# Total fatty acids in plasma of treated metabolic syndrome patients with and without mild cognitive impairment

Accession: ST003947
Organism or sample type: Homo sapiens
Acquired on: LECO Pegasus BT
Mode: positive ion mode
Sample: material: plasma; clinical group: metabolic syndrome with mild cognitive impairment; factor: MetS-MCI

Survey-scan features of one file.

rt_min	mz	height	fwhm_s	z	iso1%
4.14	74.036	5.9e5	39	-	-
4.80	74.015	8.5e1	45	-	-
10.42	55.054	7.7e4	144	-	-
13.65	67.054	3.7e4	29	-	-
18.92	79.054	8.7e3	17	-	-
20.49	55.054	1.7e2	42	-	-
22.21	74.015	1.2e2	56	-	-
